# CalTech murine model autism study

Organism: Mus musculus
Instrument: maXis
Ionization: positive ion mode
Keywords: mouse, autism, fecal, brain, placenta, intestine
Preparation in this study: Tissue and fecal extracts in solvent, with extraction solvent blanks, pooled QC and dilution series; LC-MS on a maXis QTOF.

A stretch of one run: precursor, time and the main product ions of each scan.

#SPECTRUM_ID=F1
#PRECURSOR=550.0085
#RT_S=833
# peak_mz	relative abundance (%)
95.0111	2
115.9597	15
133.9698	6
134.9683	3
229.9181	3
247.9319	2
321.9304	3
338.9373	2
439.8978	3
470.9866	5
518.0009	6
525.9888	2
526.4949	4
526.9938	100
527.4949	11
527.9885	5
538.5006	8
538.9799	3
539.4832	2

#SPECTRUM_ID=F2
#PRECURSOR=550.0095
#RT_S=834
# peak_mz	relative abundance (%)
113.9630	3
115.9571	26
117.9611	5
133.9709	8
134.9721	3
166.9388	4
268.7957	2
287.3255	4
291.8104	3
320.9202	5
321.9268	3
424.8091	2
432.9250	2
437.3718	3
440.0138	2
453.9401	3
454.3247	2
460.8755	3
461.3843	3
461.9056	3
464.1954	3
470.0008	3
470.9876	3
472.3248	2
501.8118	3
508.9883	3
509.6873	2
517.9860	6
525.9931	11
526.9924	100
527.4963	26
527.9938	3
528.9897	4
536.5257	2
538.5056	17
539.5065	3

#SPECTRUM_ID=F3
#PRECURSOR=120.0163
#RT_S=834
# peak_mz	relative abundance (%)
86.1107	6
99.0068	13
99.9569	6
100.9537	3
103.0160	7
108.0140	100
108.9675	3
109.0115	13
109.0326	4
110.0116	7
111.9464	5
111.9663	24
112.9798	43
113.9609	32
113.9830	4
114.0224	6
114.9805	9
117.0127	18
117.9976	8
120.0144	6

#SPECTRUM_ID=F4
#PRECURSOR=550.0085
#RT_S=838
# peak_mz	relative abundance (%)
115.9592	11
133.9692	3
151.9790	3
166.0285	2
229.9181	2
476.8095	2
517.9876	3
519.4925	2
526.0039	7
526.9924	100
527.4963	25
527.9844	7
537.0079	3
538.5038	13

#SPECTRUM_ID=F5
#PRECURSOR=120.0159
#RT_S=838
# peak_mz	relative abundance (%)
77.9965	4
82.9444	5
88.0075	4
88.9519	3
88.9668	4
89.0039	3
90.9471	5
92.9997	4
100.0057	7
103.9395	2
108.0141	100
108.0371	6
108.9614	4
109.0045	6
110.9089	2
111.9683	25
112.9790	20
113.9628	10
114.9474	4
115.9577	5
116.0051	4
117.0157	8
118.0160	12

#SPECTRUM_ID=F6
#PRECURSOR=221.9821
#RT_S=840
# peak_mz	relative abundance (%)
88.9747	7
89.9636	8
97.9673	25
98.9750	17
113.9609	6
114.9585	6
116.9840	10
131.9776	16
135.1133	8
139.9615	19
140.0025	10
140.9604	16
141.9596	100
149.0227	6
149.1310	8
158.0134	5
159.9678	50
164.9874	7
174.9892	6
175.9904	6
177.9561	7
179.0115	8
180.9884	20
182.9439	17
182.9786	26
190.8549	12
193.0066	19
193.0316	7
197.9228	12
200.9954	10
201.8717	7
205.1949	6
206.9058	10
208.9577	8
219.9471	6
221.9848	11

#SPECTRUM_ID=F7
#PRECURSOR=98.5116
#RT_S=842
# peak_mz	relative abundance (%)
77.9088	3
77.9994	18
81.9977	3
82.9948	4
87.0031	100
87.1083	3
88.0050	4
90.9465	4
90.9701	2
90.9831	2
94.0002	3
95.0122	8
96.0093	25
96.9986	6
97.0106	7

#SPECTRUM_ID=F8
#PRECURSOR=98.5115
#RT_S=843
# peak_mz	relative abundance (%)
74.9549	3
76.9998	3
77.9990	33
82.9986	14
84.9502	3
86.0035	11
87.0034	100
87.0729	4
88.0042	12
90.0070	9
91.1207	3
95.0082	4
96.0090	58
96.9984	7

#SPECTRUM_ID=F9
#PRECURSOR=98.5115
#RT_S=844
# peak_mz	relative abundance (%)
76.9992	7
77.9987	45
82.9954	3
86.0048	7
86.9807	4
87.0039	100
88.0052	3
89.0083	4
90.9454	9
95.0095	4
96.0083	29
96.9713	2
97.0055	8

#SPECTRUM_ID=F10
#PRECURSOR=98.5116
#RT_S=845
# peak_mz	relative abundance (%)
76.9997	4
77.9984	31
82.9984	9
86.0074	15
87.0035	100
88.0040	9
89.0100	5
90.9479	7
96.0086	38
97.0105	9

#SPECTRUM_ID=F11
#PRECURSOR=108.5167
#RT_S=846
# peak_mz	relative abundance (%)
76.9082	7
76.9999	11
77.9987	50
81.9449	4
82.0946	2
82.9957	12
86.0074	14
87.0046	100
87.0271	3
95.0113	13
95.1277	3
96.0093	56
99.0164	4
99.9474	14
105.0118	5
106.0014	6

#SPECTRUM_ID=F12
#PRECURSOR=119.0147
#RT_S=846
# peak_mz	relative abundance (%)
76.9330	31
89.9641	39
90.9017	58
99.0098	47
100.9664	31
103.9528	46
106.0190	64
107.0160	36
108.0153	44
112.9659	44
113.9625	100
116.0160	71

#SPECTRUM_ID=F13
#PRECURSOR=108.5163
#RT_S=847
# peak_mz	relative abundance (%)
77.0007	3
77.9996	35
82.9963	33
86.0043	5
87.0034	100
90.9859	5
96.0092	31
96.9931	4
97.0048	7
98.0107	12
98.9491	5
99.9485	11
106.0015	6

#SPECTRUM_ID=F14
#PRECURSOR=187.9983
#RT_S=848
# peak_mz	relative abundance (%)
97.9904	10
98.9732	33
102.9667	15
113.9632	13
114.9645	12
115.9624	36
116.9598	10
116.9839	18
118.9668	15
119.9735	47
128.9505	11
128.9842	17
129.9724	24
134.9940	11
138.9796	12
141.0004	11
143.9966	12
145.9566	54
146.0180	100
147.0017	16
147.9512	10
155.9732	17
157.9959	11
159.9886	10
163.9426	31
163.9652	47
164.0283	71
164.9837	37
165.0052	15
165.9627	11
168.9785	16
169.9941	10
181.0316	11
181.9498	33
183.0191	29
187.9963	45

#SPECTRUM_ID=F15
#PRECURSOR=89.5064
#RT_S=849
# peak_mz	relative abundance (%)
77.9981	39
82.9956	2
86.0057	7
86.0243	3
87.0036	100

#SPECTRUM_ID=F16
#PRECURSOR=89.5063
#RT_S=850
# peak_mz	relative abundance (%)
77.0012	4
77.9985	27
86.0019	3
87.0037	100

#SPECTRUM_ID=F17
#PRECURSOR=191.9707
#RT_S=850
# peak_mz	relative abundance (%)
111.0065	9
120.0775	8
130.9982	12
131.9745	10
132.9571	7
142.9512	23
144.9563	7
146.9726	7
150.9373	20
150.9755	36
155.9695	9
156.9770	10
158.9334	9
158.9933	7
160.9552	9
162.9672	17
164.0211	8
164.9834	36
167.9771	9
168.9474	5
169.9848	10
170.9494	7
171.0125	8
172.9861	7
173.9458	13
173.9626	16
174.1447	4
174.9528	6
174.9865	12
185.9857	6
186.9061	4
191.9718	100

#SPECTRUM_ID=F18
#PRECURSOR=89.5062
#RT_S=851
# peak_mz	relative abundance (%)
77.9980	26
82.9959	8
86.0059	7
87.0033	100

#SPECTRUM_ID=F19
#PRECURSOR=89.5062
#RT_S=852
# peak_mz	relative abundance (%)
77.0011	4
77.9989	36
81.9961	4
82.9977	11
84.0010	4
86.0060	10
86.0726	3
87.0040	100

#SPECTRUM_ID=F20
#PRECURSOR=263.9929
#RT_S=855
# peak_mz	relative abundance (%)
114.9939	17
116.9652	19
130.9634	17
131.9484	27
131.9756	10
132.9625	26
136.0703	15
136.9274	13
142.9574	18
147.0667	16
149.9578	37
149.9868	17
157.9694	44
167.9713	11
175.9777	64
176.9970	24
181.0048	28
191.9757	19
193.9852	48
194.9747	11
198.9697	14
203.9417	16
203.9737	73
204.9696	11
214.9735	17
218.0726	15
219.0319	10
221.9808	100
222.0098	11
224.0061	18
237.0289	12
239.9879	12
240.9459	14
241.9823	15
253.9184	14
258.9846	14

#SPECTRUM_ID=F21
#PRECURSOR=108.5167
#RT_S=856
# peak_mz	relative abundance (%)
77.0005	22
78.0036	38
81.9938	29
87.0045	100
89.0056	48
90.9070	12
96.0059	81
100.9430	21

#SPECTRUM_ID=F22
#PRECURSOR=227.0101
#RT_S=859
# peak_mz	relative abundance (%)
84.9611	23
98.9722	29
105.9321	10
106.9665	11
113.9680	19
122.9703	12
125.9865	27
127.9678	11
132.9700	8
140.0022	100
141.0040	10
143.9934	24
144.9235	8
144.9827	9
145.0104	7
148.9999	11
158.0096	39
158.9916	9
161.9717	9
162.0072	17
163.9367	7
168.9213	10
176.0179	9
181.0289	10
183.9205	11
184.9938	10
185.9231	7
185.9538	14
185.9834	65
187.9826	20
192.8876	8
202.9943	9
203.9936	20
205.0070	11
206.9956	13
210.0471	16

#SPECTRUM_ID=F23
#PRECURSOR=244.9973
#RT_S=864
# peak_mz	relative abundance (%)
90.9486	31
114.9461	10
114.9836	11
116.9646	13
120.0768	9
128.9855	14
129.9585	24
140.9853	14
143.9913	8
147.9641	17
149.9581	24
150.9657	13
156.9767	25
157.9683	18
158.9735	42
159.9736	12
163.0167	9
167.1364	10
174.9877	11
175.9725	28
176.9860	20
177.0122	17
184.9988	11
191.0281	10
193.9845	22
195.9828	10
198.9925	18
202.9728	17
203.1075	10
203.9718	28
204.0292	15
204.9808	76
209.9219	11
220.9918	11
221.9788	100
222.9868	14

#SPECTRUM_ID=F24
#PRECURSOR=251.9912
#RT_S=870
# peak_mz	relative abundance (%)
140.9661	8
149.0100	10
149.9088	13
150.9101	9
160.9873	7
162.9115	8
166.9777	9
167.0519	7
167.9132	21
168.9218	34
168.9624	8
170.0102	8
170.9128	7
171.9637	6
171.9922	11
178.9221	6
181.9237	8
185.9280	44
186.9366	8
187.9458	11
191.0078	11
191.9188	8
191.9980	9
203.9385	30
204.9345	10
205.9205	8
209.0388	11
209.9250	22
210.9347	17
213.1866	11
227.8901	11
227.9372	100
229.9362	12
234.1817	8
237.1144	7
245.9531	23

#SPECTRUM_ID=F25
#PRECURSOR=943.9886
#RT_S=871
# peak_mz	relative abundance (%)
237.0611	8
402.6756	14
436.9353	17
467.1550	17
572.8732	9
573.6976	8
589.2972	13
635.7014	16
647.8000	11
651.7277	8
665.6474	8
668.2425	10
672.6653	21
685.8055	11
690.3318	15
697.7247	8
746.3863	11
747.3262	10
751.7845	9
753.7865	12
766.2727	12
793.7609	11
794.7510	9
798.1082	13
810.1603	12
818.8155	15
823.1830	13
827.7645	10
828.7208	13
831.9338	9
849.1628	12
850.7187	8
895.4169	10
895.8541	14
927.6159	11
943.9827	100

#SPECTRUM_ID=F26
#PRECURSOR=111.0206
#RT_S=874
# peak_mz	relative abundance (%)
77.9982	30
87.0028	100
88.0013	34
91.0115	28
96.0064	31
97.0089	100
98.0070	30
99.0130	59
108.0167	21

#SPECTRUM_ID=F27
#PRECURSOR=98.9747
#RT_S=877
# peak_mz	relative abundance (%)
87.0060	5
96.0090	4
97.0098	5
97.0712	7
98.9754	100

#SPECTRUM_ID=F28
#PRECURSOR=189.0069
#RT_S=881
# peak_mz	relative abundance (%)
98.9743	100
100.9657	11
116.9849	28
125.9778	9
128.9888	13
130.9592	9
130.9941	9
131.9387	13
131.9638	10
134.9904	9
140.9499	9
142.0187	21
142.1146	10
142.9985	17
144.9543	10
146.9279	17
146.9567	5
146.9985	13
147.9606	14
150.9545	9
152.9826	10
153.0912	14
161.0241	17
162.0155	9
162.9692	13
165.9626	16
165.9865	15
166.9823	7
173.0165	13
179.8867	20
179.9836	13
181.0316	11
183.0334	9
189.0062	33

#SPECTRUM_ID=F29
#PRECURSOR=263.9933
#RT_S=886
# peak_mz	relative abundance (%)
87.9664	9
131.9512	8
132.9672	9
133.0603	8
135.1151	15
142.9462	12
147.9960	11
149.9617	20
150.9741	7
157.9647	36
161.9715	6
162.9839	12
163.9602	7
166.9282	5
173.9578	9
175.9754	100
176.9877	18
188.9570	6
190.9825	7
191.9601	12
193.9922	18
203.0039	12
203.9661	26
204.9724	18
208.9229	8
210.9887	10
217.9663	6
217.9895	5
221.0359	7
221.9787	43
222.9519	7
222.9669	8
225.0345	12
229.1965	7
236.0057	9
240.0540	15

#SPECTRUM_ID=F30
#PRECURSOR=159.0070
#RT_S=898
# peak_mz	relative abundance (%)
77.9410	4
90.9457	6
91.9469	4
97.9702	10
98.9745	100
101.9466	5
102.9486	5
105.0406	3
106.9373	6
113.9643	7
116.0440	5
116.9830	26
117.0921	3
119.0163	6
126.9691	9
129.0696	5
133.9585	6
133.9748	3
134.9931	12
141.9252	3
142.9580	10
143.9512	4
144.9476	4
150.0298	4
150.9649	6
151.9697	8
152.9705	2
156.9731	3

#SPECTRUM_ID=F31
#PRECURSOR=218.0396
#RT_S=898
# peak_mz	relative abundance (%)
74.9309	13
90.0507	13
90.9455	13
98.9755	100
100.9446	17
111.9863	40
116.9873	25
121.0068	11
126.9579	11
128.9819	15
129.9968	8
131.9732	11
132.9582	75
133.9655	16
134.9999	8
142.9527	8
143.9627	12
149.9843	9
150.9684	60
155.9744	93
156.9786	11
158.9929	9
167.9964	8
173.9635	25
173.9822	35
174.9650	22
175.0178	20
175.9759	16
177.0115	13
177.9548	8
180.1166	9
191.9718	20
192.9771	8
193.0048	12
194.9478	10
212.8609	8

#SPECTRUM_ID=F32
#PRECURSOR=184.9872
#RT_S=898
# peak_mz	relative abundance (%)
80.9456	9
84.9575	18
97.9683	72
98.9765	100
100.9447	8
100.9666	6
101.0129	5
113.9626	23
116.9650	10
116.9865	25
117.9801	5
119.0194	11
120.9163	7
126.9587	6
127.9732	18
128.9358	8
131.9734	12
134.9804	6
138.9928	10
140.9209	5
141.9559	26
142.9588	7
143.9950	6
144.9621	6
145.0057	13
158.0198	7
158.9661	6
159.9708	32
160.0401	6
160.9679	7
161.9697	13
163.0161	21
168.9241	7
181.0238	13
182.8945	6
183.1051	5

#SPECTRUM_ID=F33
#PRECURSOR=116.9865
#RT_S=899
# peak_mz	relative abundance (%)
74.9268	6
74.9415	5
79.0272	12
90.9446	5
91.0501	7
98.9751	100
100.9436	9
104.9384	6
110.9724	28
112.9784	9

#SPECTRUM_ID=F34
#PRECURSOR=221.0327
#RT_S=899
# peak_mz	relative abundance (%)
78.0434	8
84.9597	5
86.9475	8
98.9755	100
101.0190	8
105.0438	14
116.9843	10
117.0648	10
118.9215	9
121.0055	6
131.0008	7
134.9277	6
138.9612	7
140.9568	12
141.9124	9
142.9532	9
146.9960	8
158.9981	28
165.0098	9
165.0552	9
167.0250	7
167.9778	9
173.0141	9
174.9710	6
177.0106	21
178.0076	7
178.9290	8
181.9312	9
182.9900	5
183.0184	9
185.1674	10
198.9415	6
198.9657	8
202.8566	5
210.8906	7
216.9881	8

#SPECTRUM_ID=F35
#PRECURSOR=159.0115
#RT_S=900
# peak_mz	relative abundance (%)
88.9527	4
97.9691	5
98.9750	100
99.9805	5
100.9792	8
103.0556	2
107.0154	4
108.9530	4
111.9829	11
112.0274	5
115.9778	3
116.0278	4
116.9044	4
116.9317	4
116.9787	10
118.9676	6
119.0164	3
119.9585	4
128.0639	5
130.9821	2
131.9965	6
132.9557	15
133.9603	8
134.9633	3
134.9952	6
142.9546	7
143.1070	4
145.9836	3
150.9710	6
151.9704	3
152.9668	3
153.9505	6

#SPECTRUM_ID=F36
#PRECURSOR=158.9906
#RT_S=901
# peak_mz	relative abundance (%)
75.0088	3
90.9471	5
97.9666	18
98.9520	3
98.9739	100
101.0550	4
112.9685	2
112.9826	6
113.9614	3
114.9556	5
114.9805	3
115.0580	5
115.9682	5
116.9838	33
117.9929	7
126.9432	3
126.9691	5
128.9628	10
128.9869	5
130.0193	10
130.9626	3
132.9601	7
133.9563	7
133.9890	3
136.9502	3
139.9716	3
140.1136	3
140.9588	3
142.9506	6
143.9528	5
150.9634	3
154.9979	4
156.9710	7
157.0139	4
